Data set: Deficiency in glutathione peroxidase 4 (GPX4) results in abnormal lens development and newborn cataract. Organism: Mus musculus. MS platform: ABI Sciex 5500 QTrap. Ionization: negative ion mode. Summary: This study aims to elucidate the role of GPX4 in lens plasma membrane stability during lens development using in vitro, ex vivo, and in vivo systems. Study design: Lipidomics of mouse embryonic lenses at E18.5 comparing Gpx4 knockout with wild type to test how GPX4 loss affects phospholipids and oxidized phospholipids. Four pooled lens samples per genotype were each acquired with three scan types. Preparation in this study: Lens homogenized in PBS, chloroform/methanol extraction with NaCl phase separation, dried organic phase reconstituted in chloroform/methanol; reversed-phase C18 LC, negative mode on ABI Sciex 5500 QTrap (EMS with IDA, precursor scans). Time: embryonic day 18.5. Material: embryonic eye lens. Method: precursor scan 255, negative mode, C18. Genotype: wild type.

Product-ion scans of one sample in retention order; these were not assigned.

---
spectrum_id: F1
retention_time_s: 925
mass: [339.8,359.2,701.4,718.6,730.6,746.3,763.6,778.8,791.3,806.3]
h: [0.06,0.12,0.12,0.31,0.06,0.15,0.12,0.87,0.28,1.00]

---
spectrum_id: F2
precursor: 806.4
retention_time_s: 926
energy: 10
mass: [255.2,281.2,283.2,335.0,462.2,480.2,490.3,506.3,508.2,746.4]
h: [0.62,0.05,0.20,0.04,0.04,0.08,0.05,0.06,0.42,1.00]

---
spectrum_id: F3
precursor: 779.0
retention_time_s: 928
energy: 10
mass: [255.2,255.7,256.2,409.1,440.9,480.2,526.8,718.4,719.4,778.9]
h: [1.00,0.40,0.64,0.24,0.20,0.54,0.36,0.90,0.28,0.82]

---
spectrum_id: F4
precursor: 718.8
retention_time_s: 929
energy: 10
mass: [255.2,299.2,381.0,390.9,426.9,438.9,533.0,658.9,678.9,718.8]
h: [1.00,0.20,0.14,0.21,0.19,0.17,0.25,0.24,0.25,0.46]

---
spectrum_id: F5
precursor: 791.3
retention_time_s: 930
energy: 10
mass: [255.2,256.3,403.2,404.2,492.3,492.8,493.3,546.8,730.6,731.4]
h: [0.31,0.17,0.12,0.12,0.92,0.13,0.79,0.13,0.15,1.00]

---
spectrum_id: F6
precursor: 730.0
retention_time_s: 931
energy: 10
mass: [492.3,505.9,566.0,605.9,609.9,649.9,669.8,709.9,729.9,730.4]
h: [0.81,0.33,0.36,0.33,0.28,0.41,0.26,0.60,1.00,0.45]

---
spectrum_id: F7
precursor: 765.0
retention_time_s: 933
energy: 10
mass: [255.2,345.1,377.2,466.2,560.8,644.9,704.4,705.4,744.9,764.9]
h: [0.76,0.34,0.30,0.84,0.35,0.54,0.30,0.47,0.36,1.00]

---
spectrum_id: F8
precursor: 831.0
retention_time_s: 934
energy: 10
mass: [281.2,345.3,439.0,506.4,509.2,543.0,770.5,770.8,771.5,830.8]
h: [0.17,0.08,0.06,0.05,0.05,0.06,0.41,0.08,1.00,0.10]

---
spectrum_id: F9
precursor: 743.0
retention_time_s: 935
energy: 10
mass: [281.2,460.9,478.9,518.9,539.0,558.9,578.9,662.9,682.8,742.9]
h: [0.51,0.42,0.36,0.40,0.45,0.39,0.37,0.53,0.54,1.00]

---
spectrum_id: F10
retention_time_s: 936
mass: [320.9,359.0,718.5,730.9,745.4,765.0,778.8,791.0,805.6,833.2]
h: [0.07,0.09,0.41,0.07,0.12,0.14,0.61,0.28,1.00,0.08]

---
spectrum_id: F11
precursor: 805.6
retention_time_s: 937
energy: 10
mass: [255.2,256.2,281.2,282.3,480.2,481.2,488.4,506.3,507.2,745.4]
h: [0.25,0.13,0.27,0.12,0.20,0.25,0.09,0.26,0.20,1.00]

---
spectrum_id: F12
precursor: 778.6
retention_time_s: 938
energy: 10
mass: [255.3,255.7,462.2,480.2,485.0,495.0,515.0,546.9,718.4,719.0]
h: [1.00,0.05,0.08,0.38,0.06,0.04,0.06,0.03,0.69,0.04]

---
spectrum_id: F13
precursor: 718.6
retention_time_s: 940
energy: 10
mass: [255.2,414.9,480.3,481.5,511.0,514.9,554.9,699.0,718.4,718.9]
h: [1.00,0.12,0.11,0.12,0.13,0.13,0.14,0.23,0.29,0.44]

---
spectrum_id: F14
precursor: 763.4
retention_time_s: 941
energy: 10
mass: [355.1,389.2,395.0,407.2,421.0,475.0,582.9,702.9,703.4,717.5]
h: [0.16,0.29,0.23,0.33,0.14,0.13,0.17,0.14,0.23,1.00]

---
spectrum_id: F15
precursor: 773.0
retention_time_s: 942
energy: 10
mass: [281.3,309.3,391.0,529.0,546.9,588.9,612.9,692.9,752.9,772.9]
h: [0.61,0.46,0.38,0.48,0.46,0.40,0.39,0.58,0.38,1.00]

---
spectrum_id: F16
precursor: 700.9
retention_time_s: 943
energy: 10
mass: [255.2,281.2,436.2,448.9,496.9,516.9,561.0,660.8,680.9,700.9]
h: [0.26,0.46,0.52,0.27,0.38,0.46,0.35,0.26,0.27,1.00]

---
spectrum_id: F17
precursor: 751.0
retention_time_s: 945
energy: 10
mass: [426.9,442.9,506.9,544.9,546.9,607.0,630.9,690.8,730.9,750.8]
h: [0.69,0.78,0.78,0.81,0.78,0.66,0.72,0.66,1.00,1.00]

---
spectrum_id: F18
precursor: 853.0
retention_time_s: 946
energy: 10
mass: [307.0,410.0,473.0,482.9,604.9,652.8,772.9,812.9,832.8,852.9]
h: [0.30,0.47,0.32,0.35,0.32,0.39,0.34,0.59,0.77,1.00]

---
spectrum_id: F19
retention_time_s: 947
mass: [358.3,378.9,702.6,718.3,746.0,764.0,778.9,791.0,806.4,824.6]
h: [0.20,0.09,0.20,0.25,0.30,0.07,1.00,0.12,0.84,0.06]

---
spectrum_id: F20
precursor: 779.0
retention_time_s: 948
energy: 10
mass: [255.2,256.2,466.9,472.9,480.2,481.2,678.8,718.4,719.4,778.9]
h: [1.00,0.41,0.32,0.34,0.61,0.51,0.31,0.35,0.92,0.40]

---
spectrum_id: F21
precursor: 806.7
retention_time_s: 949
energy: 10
mass: [255.2,255.6,283.2,316.9,407.0,450.0,479.0,508.2,520.8,746.4]
h: [0.60,0.05,0.18,0.05,0.05,0.07,0.07,0.34,0.05,1.00]

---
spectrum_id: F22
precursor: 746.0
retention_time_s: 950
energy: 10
mass: [255.3,429.9,481.3,522.0,540.1,581.8,585.9,665.9,725.8,745.8]
h: [1.00,0.57,0.29,0.19,0.14,0.29,0.38,0.19,0.14,0.38]

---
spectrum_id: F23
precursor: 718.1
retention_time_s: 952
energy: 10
mass: [255.2,447.9,474.0,480.2,577.9,638.2,657.9,697.8,717.9,718.4]
h: [1.00,0.35,0.47,0.64,0.39,0.36,0.32,0.35,1.00,0.77]

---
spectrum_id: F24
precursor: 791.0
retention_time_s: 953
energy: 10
mass: [255.2,403.2,440.9,474.2,492.2,493.3,730.4,730.9,731.4,790.9]
h: [1.00,0.15,0.18,0.17,0.93,0.15,0.46,0.20,0.85,0.39]

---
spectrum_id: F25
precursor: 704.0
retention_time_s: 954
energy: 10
mass: [362.2,420.0,497.9,517.9,603.9,643.9,663.9,683.9,686.0,703.9]
h: [0.28,0.23,0.25,0.35,0.33,0.27,0.22,0.33,0.25,1.00]

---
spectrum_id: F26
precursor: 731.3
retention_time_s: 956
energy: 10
mass: [526.9,547.0,550.9,590.9,611.0,650.9,670.9,690.8,710.9,731.4]
h: [0.66,0.99,0.68,0.60,0.56,0.58,1.00,0.60,0.95,0.71]

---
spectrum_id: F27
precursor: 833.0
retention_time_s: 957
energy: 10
mass: [281.2,283.2,309.3,310.3,508.3,509.2,566.9,771.5,772.5,773.4]
h: [0.69,0.18,0.75,0.08,0.27,0.09,0.08,0.08,1.00,0.46]

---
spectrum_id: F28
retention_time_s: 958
mass: [358.9,379.5,701.2,718.7,731.2,746.1,764.8,778.8,791.3,805.9]
h: [0.11,0.10,0.11,0.39,0.09,0.37,0.11,1.00,0.30,0.96]

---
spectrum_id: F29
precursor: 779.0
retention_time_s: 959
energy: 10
mass: [255.2,480.3,494.8,541.1,554.9,659.2,718.4,719.4,758.9,778.9]
h: [0.80,0.49,0.42,0.37,0.37,0.49,0.38,1.00,0.45,0.51]

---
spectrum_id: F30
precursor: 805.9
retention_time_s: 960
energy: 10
mass: [255.2,281.2,282.3,481.2,507.2,508.3,686.0,745.4,746.4,805.9]
h: [0.49,0.33,0.35,0.20,0.17,0.15,0.21,1.00,0.17,0.13]

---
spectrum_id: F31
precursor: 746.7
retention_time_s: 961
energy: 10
mass: [255.2,283.2,417.1,455.0,503.0,542.9,583.0,666.9,726.8,746.9]
h: [1.00,0.52,0.22,0.28,0.28,0.31,0.29,0.48,0.22,0.23]

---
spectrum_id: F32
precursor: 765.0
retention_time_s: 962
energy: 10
mass: [341.0,430.9,466.2,540.9,565.0,580.9,644.8,664.8,744.9,764.9]
h: [0.43,0.45,0.39,0.45,0.41,0.72,0.47,0.43,0.45,1.00]

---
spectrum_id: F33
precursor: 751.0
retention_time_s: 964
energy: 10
mass: [406.9,430.9,507.0,526.9,650.8,670.8,690.8,711.0,730.9,750.8]
h: [0.32,0.32,0.35,0.53,0.41,0.34,0.45,0.33,0.57,1.00]

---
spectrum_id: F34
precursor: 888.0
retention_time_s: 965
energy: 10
mass: [335.3,337.3,338.3,363.3,364.3,365.3,367.3,641.9,827.5,887.8]
h: [0.31,0.89,0.34,0.54,0.34,1.00,0.31,0.52,0.81,0.86]

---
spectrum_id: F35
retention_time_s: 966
mass: [344.1,358.8,704.7,718.4,745.8,764.7,779.0,791.3,805.7,833.2]
h: [0.08,0.07,0.08,0.41,0.27,0.12,0.77,0.18,1.00,0.09]

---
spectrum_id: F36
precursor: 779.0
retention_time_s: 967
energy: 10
mass: [255.2,256.2,301.0,534.9,594.9,614.9,634.8,719.4,758.8,778.8]
h: [1.00,0.19,0.20,0.25,0.20,0.38,0.22,0.68,0.25,0.29]

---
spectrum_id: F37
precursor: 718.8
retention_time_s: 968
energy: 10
mass: [255.2,313.0,323.0,333.0,477.0,493.0,574.9,618.9,658.9,718.9]
h: [0.41,0.15,0.12,0.13,0.63,0.14,0.24,0.19,0.14,1.00]

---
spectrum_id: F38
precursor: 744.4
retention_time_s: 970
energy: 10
mass: [255.2,281.2,283.3,480.2,578.0,640.8,680.0,683.8,704.9,744.4]
h: [0.56,1.00,0.25,0.40,0.12,0.25,0.08,0.11,0.15,0.59]

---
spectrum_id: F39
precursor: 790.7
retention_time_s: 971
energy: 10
mass: [255.2,403.2,466.2,474.3,492.3,518.8,591.0,626.9,710.9,730.4]
h: [0.53,0.33,0.07,0.14,1.00,0.05,0.06,0.06,0.10,0.88]

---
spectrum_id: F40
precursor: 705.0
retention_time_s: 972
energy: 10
mass: [311.0,453.0,480.9,496.9,511.1,564.9,585.1,664.9,684.8,704.9]
h: [0.29,0.26,0.26,0.26,0.53,0.36,0.83,0.37,0.36,1.00]

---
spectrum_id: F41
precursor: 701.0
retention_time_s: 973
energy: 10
mass: [437.0,448.9,496.9,516.9,554.9,600.9,640.9,660.9,680.9,700.9]
h: [0.33,0.36,0.25,0.32,0.37,0.33,0.37,0.29,0.28,1.00]

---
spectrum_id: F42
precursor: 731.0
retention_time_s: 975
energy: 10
mass: [383.0,403.2,486.9,586.9,590.9,650.9,671.0,690.8,710.9,730.9]
h: [0.37,0.31,0.37,0.45,0.38,0.51,0.63,0.35,0.88,1.00]

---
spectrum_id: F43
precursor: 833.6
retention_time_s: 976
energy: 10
mass: [281.2,282.3,283.2,309.3,310.3,508.2,509.3,534.3,773.4,774.2]
h: [0.14,0.09,0.07,0.51,0.30,0.09,0.10,0.06,1.00,0.05]

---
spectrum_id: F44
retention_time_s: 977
mass: [358.7,390.9,701.5,718.7,730.9,745.3,764.6,778.9,791.3,806.0]
h: [0.08,0.11,0.21,0.36,0.08,0.36,0.08,0.83,0.31,1.00]

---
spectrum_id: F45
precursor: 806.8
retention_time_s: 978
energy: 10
mass: [255.2,255.7,282.3,283.2,311.3,415.0,508.2,574.9,706.9,746.4]
h: [0.47,0.07,0.06,0.24,0.07,0.07,0.42,0.06,0.08,1.00]

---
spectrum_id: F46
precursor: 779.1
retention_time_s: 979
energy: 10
mass: [255.2,466.9,480.2,481.2,514.9,519.0,554.8,659.1,719.4,778.9]
h: [0.55,0.22,0.25,0.35,0.28,0.25,0.22,0.29,1.00,0.40]

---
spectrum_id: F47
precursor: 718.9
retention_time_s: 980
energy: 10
mass: [255.2,361.0,410.9,437.0,486.9,495.0,534.9,618.9,658.8,718.9]
h: [0.49,0.76,0.33,0.39,0.33,0.55,0.67,0.36,0.36,1.00]

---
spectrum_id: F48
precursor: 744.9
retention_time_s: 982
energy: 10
mass: [255.2,281.2,384.9,432.9,481.0,540.9,644.9,665.0,724.9,744.9]
h: [0.42,0.96,0.46,0.35,0.34,0.50,0.40,0.34,0.40,1.00]

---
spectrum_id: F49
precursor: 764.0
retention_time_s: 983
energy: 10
mass: [255.2,466.3,523.9,643.9,703.9,704.4,717.5,723.9,763.9,764.3]
h: [0.37,0.75,0.28,0.27,0.28,0.44,0.39,0.39,1.00,0.30]

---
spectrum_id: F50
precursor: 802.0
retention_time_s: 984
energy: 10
mass: [405.9,477.0,480.0,571.8,697.8,702.0,741.9,742.4,761.9,801.9]
h: [0.40,0.50,0.36,0.35,0.41,0.36,0.39,0.37,0.50,1.00]

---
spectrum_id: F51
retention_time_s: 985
mass: [321.5,340.7,358.6,719.2,746.1,764.0,778.9,791.8,805.6,825.4]
h: [0.20,0.14,0.36,0.31,0.36,0.29,1.00,0.12,0.85,0.15]

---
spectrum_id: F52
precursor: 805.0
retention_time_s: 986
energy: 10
mass: [255.2,281.2,336.1,506.3,600.9,744.4,745.4,745.6,784.9,804.9]
h: [0.98,1.00,0.29,0.80,0.35,0.60,0.76,0.35,0.27,0.76]

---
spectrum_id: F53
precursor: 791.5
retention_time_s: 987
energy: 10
mass: [255.2,403.1,404.2,469.9,474.3,475.2,492.2,493.3,731.4,745.7]
h: [0.19,0.24,0.27,0.17,0.19,0.23,0.81,0.64,1.00,0.17]

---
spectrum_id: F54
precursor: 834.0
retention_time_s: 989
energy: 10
mass: [283.3,309.3,310.3,311.3,419.2,508.3,509.2,606.0,773.4,774.5]
h: [0.40,0.66,0.37,1.00,0.35,0.33,0.24,0.23,0.86,0.44]

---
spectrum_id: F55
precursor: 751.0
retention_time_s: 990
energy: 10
mass: [358.9,360.9,478.9,585.0,587.0,626.9,650.9,690.9,730.9,750.9]
h: [0.37,0.47,0.45,0.37,0.46,0.40,0.45,0.70,0.48,1.00]

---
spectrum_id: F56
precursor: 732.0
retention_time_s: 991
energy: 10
mass: [502.0,505.9,508.0,547.9,591.9,631.8,651.9,671.9,711.9,731.8]
h: [0.37,0.34,0.46,0.43,0.35,0.38,0.36,0.41,0.55,1.00]

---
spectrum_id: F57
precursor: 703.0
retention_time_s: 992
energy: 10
mass: [438.9,478.9,498.9,518.9,582.9,602.9,622.9,642.9,682.9,702.9]
h: [0.30,0.30,0.28,0.22,0.30,0.25,0.38,0.38,0.63,1.00]

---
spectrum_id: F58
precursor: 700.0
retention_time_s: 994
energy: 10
mass: [281.2,418.2,436.2,469.9,533.9,620.0,639.9,659.9,679.9,699.9]
h: [0.72,0.25,0.33,0.25,0.22,0.40,0.35,0.57,0.38,1.00]

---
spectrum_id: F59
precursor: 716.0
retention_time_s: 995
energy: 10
mass: [255.2,387.2,391.9,472.0,491.9,595.9,655.8,675.9,696.0,715.9]
h: [0.25,0.30,0.17,0.17,0.19,0.32,0.30,0.20,0.17,1.00]

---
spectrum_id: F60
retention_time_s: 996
mass: [321.0,378.9,703.1,717.8,745.7,765.0,778.9,790.6,805.5,833.3]
h: [0.28,0.14,0.18,0.29,0.18,0.21,1.00,0.10,0.65,0.11]
